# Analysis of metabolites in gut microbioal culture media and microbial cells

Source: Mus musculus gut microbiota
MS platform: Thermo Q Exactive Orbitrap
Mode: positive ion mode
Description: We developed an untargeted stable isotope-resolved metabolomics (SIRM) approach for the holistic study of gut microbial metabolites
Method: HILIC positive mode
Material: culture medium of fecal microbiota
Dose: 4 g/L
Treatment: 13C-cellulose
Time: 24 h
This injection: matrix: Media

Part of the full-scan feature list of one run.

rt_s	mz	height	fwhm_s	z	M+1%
508	159.065	6.2e5	11	-	-
508	116.017	6.2e5	19	-	-
508	360.149	6.0e5	17	-	-
508	175.060	5.8e5	13	-	-
509	143.045	4.7e6	13	-	-
509	146.045	4.3e6	11	-	-
509	286.159	1.8e6	10	-	-
509	168.158	1.0e6	13	-	-
509	328.161	9.7e5	21	-	-
509	216.032	8.4e5	17	-	-
509	235.075	7.6e5	16	-	-
509	247.057	7.4e5	11	-	-
509	314.029	6.9e5	7	-	-
509	307.032	5.7e5	6	-	-
509	284.059	5.1e5	16	-	-
511	547.776	1.5e6	11	2	60
511	353.145	6.8e5	9	-	-
511	167.053	6.5e5	9	-	-
511	282.108	5.5e5	11	-	-
512	128.071	4.8e6	11	1	9
512	254.069	4.2e6	10	-	-
512	261.119	2.8e6	11	-	-
512	514.261	1.4e6	13	-	-
512	75.027	1.2e6	11	-	-
512	179.093	1.2e6	9	-	-
512	152.082	1.1e6	11	-	-
512	178.089	7.7e5	10	-	-
512	270.119	7.4e5	16	-	-
512	180.096	7.2e5	7	-	-
512	194.111	7.0e5	6	-	-
512	339.046	7.0e5	9	-	-
512	188.055	6.5e5	14	-	-
512	281.097	6.1e5	13	-	-
513	246.208	5.1e6	10	1	25
513	301.051	4.0e6	9	-	-
513	156.077	3.4e6	10	-	-
513	270.046	3.1e6	11	-	-
513	86.061	3.1e6	23	-	-
513	74.024	2.0e6	13	-	-
513	161.010	2.0e6	36	-	-
513	260.113	1.9e6	9	-	-
513	177.086	1.6e6	11	-	-
513	308.127	1.5e6	9	-	-
513	182.056	1.5e6	10	-	-
513	303.118	1.4e6	24	-	-
513	334.106	1.4e6	14	-	-
513	373.682	1.3e6	16	2	36
513	399.071	1.3e6	7	-	-
513	327.682	1.2e6	13	-	-
513	169.036	1.2e6	10	-	-
513	375.187	9.9e5	11	-	-
513	147.102	9.0e5	9	-	-
513	275.160	8.5e5	9	-	-
513	385.219	8.3e5	13	-	-
513	195.043	8.0e5	7	-	-
513	504.248	7.7e5	11	-	-
513	176.100	7.6e5	9	-	-
513	310.103	7.5e5	14	-	-
513	211.082	7.5e5	7	-	-
513	258.097	7.2e5	21	-	-
513	307.041	7.2e5	13	-	-
513	301.113	7.1e5	9	-	-
513	252.027	7.0e5	6	-	-
513	305.153	6.9e5	7	-	-
513	186.022	6.9e5	7	-	-
513	172.072	6.9e5	20	-	-
513	343.098	6.7e5	6	-	-
513	232.064	6.5e5	19	-	-
513	318.676	6.4e5	23	-	-
513	193.071	6.0e5	6	-	-
513	144.011	5.7e5	57	-	-
513	180.087	5.7e5	29	-	-
513	110.072	5.3e5	7	-	-
515	268.030	5.3e6	9	1	13
515	264.107	4.7e6	9	-	-
515	272.070	4.3e6	10	-	-
515	270.037	3.2e6	9	1	28
515	206.102	2.9e6	11	-	-
515	306.075	2.5e6	10	-	-
515	391.127	2.3e6	9	-	-
515	162.022	2.1e6	10	-	-
515	559.235	1.7e6	9	-	-
515	243.043	1.5e6	10	-	-
515	260.196	1.4e6	13	-	-
515	284.099	1.4e6	16	-	-
515	463.096	1.2e6	10	-	-
515	336.052	1.1e6	50	-	-
515	164.029	1.1e6	7	-	-
515	344.133	1.1e6	9	-	-
515	276.101	1.0e6	10	-	-
515	302.134	1.0e6	54	-	-
515	250.020	1.0e6	11	-	-
515	369.176	9.3e5	20	-	-
515	351.067	7.7e5	21	-	-
515	366.132	7.2e5	6	-	-
515	328.113	6.9e5	9	-	-
515	442.142	6.5e5	7	-	-
515	272.089	6.4e5	14	-	-
515	235.092	6.2e5	11	-	-
515	200.037	6.2e5	9	-	-
